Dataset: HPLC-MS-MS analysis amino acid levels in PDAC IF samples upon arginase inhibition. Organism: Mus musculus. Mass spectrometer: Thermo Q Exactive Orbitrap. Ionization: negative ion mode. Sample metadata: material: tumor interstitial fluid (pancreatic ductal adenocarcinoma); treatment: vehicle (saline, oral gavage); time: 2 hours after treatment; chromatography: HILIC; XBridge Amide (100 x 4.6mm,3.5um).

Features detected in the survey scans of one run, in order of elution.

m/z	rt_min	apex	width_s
88.9938	13.01	9.0e4	29
234.9206	13.01	5.0e4	67
125.9001	13.01	4.9e4	15
119.0307	13.01	2.7e4	14
113.0358	13.01	2.0e4	37
260.9526	13.01	2.0e4	32
312.8981	13.01	2.0e4	76
178.9451	13.04	7.2e4	37
236.9160	13.04	3.7e4	29
238.9117	13.04	2.6e4	38
296.9375	13.04	2.5e4	44
290.9046	13.04	2.1e4	125
141.0634	13.04	1.8e4	12
108.0294	13.04	1.7e4	77
89.0342	13.11	5.8e4	15
60.0197	13.14	3.0e4	29
142.9987	13.16	5.5e4	15
119.0306	13.16	2.9e4	35
156.9857	13.16	2.3e4	41
140.9862	13.16	2.2e4	9
270.9350	13.16	2.1e4	41
287.9117	13.16	1.9e4	36
101.0243	13.19	7.9e5	8
119.0171	13.19	6.8e5	32
228.9935	13.19	8.3e4	126
125.9002	13.19	4.1e4	20
174.9473	13.19	3.8e4	110
89.0364	13.19	3.5e4	15
141.0786	13.19	1.9e4	107
89.0017	13.22	8.8e4	15
140.9718	13.22	1.9e4	59
75.0089	13.24	3.7e5	15
210.9830	13.24	2.9e4	101
119.0718	13.24	2.1e4	23
73.0296	13.27	4.1e5	15
89.0341	13.27	5.4e4	11
101.0243	13.29	7.8e5	15
294.9417	13.29	3.2e4	38
258.9570	13.29	2.1e4	105
135.9452	13.29	1.9e4	89
89.0151	13.34	5.8e4	23
89.0437	13.34	5.0e4	15
88.9940	13.37	9.8e4	26
142.9986	13.37	4.8e4	20
130.0599	13.37	1.8e4	11
130.0511	13.39	1.8e5	61
140.9861	13.39	3.1e4	8
89.0345	13.42	5.1e4	8
130.0922	13.47	2.0e4	60
154.9953	13.49	2.0e4	24
75.0089	13.52	4.3e5	12
141.0114	13.52	4.7e4	27
140.9862	13.52	2.6e4	8
89.0480	13.55	9.7e4	14
125.9001	13.55	5.1e4	15
92.0346	13.57	1.4e5	77
101.0243	13.60	8.0e5	11
119.0171	13.60	6.4e5	9
130.0599	13.62	1.8e4	18
136.1014	13.65	1.7e4	21
89.0356	13.67	5.1e4	35
73.0296	13.70	4.0e5	50
142.9986	13.70	4.1e4	8
89.0472	13.72	1.0e5	24
119.0171	13.75	6.7e5	9
89.0553	13.75	9.5e4	27
155.0084	13.75	2.1e4	85
108.0294	13.75	1.8e4	15
101.0243	13.77	8.5e5	12
140.9863	13.77	2.8e4	26
60.0196	13.82	2.9e4	14
89.0146	13.85	5.9e4	17
114.9363	13.85	4.6e4	32
89.0479	13.88	9.5e4	9
141.0116	13.88	4.7e4	48
121.0135	13.88	2.2e4	116
75.0089	13.90	4.6e5	29
89.0215	13.90	2.3e5	9
89.0437	13.90	4.1e4	20
254.0154	13.90	2.4e4	111
61.0203	13.93	3.3e4	15
130.0602	13.95	2.3e4	49
119.0171	13.98	7.1e5	20
141.0228	13.98	5.8e4	69
142.9986	13.98	4.4e4	15
130.0925	13.98	2.3e4	29
114.9362	14.00	4.3e4	11
89.0372	14.03	3.9e4	15
272.7757	14.03	2.2e4	93
92.0346	14.05	1.7e5	32
202.0264	14.05	1.7e4	29
101.0243	14.11	8.0e5	12
89.0471	14.11	1.0e5	17
89.0345	14.11	6.5e4	19
169.0872	14.11	1.7e4	31
142.9986	14.13	3.6e4	14
60.0197	14.18	3.4e4	17
158.0460	14.21	1.9e4	60
89.0018	14.23	1.0e5	20
89.0149	14.23	7.2e4	12
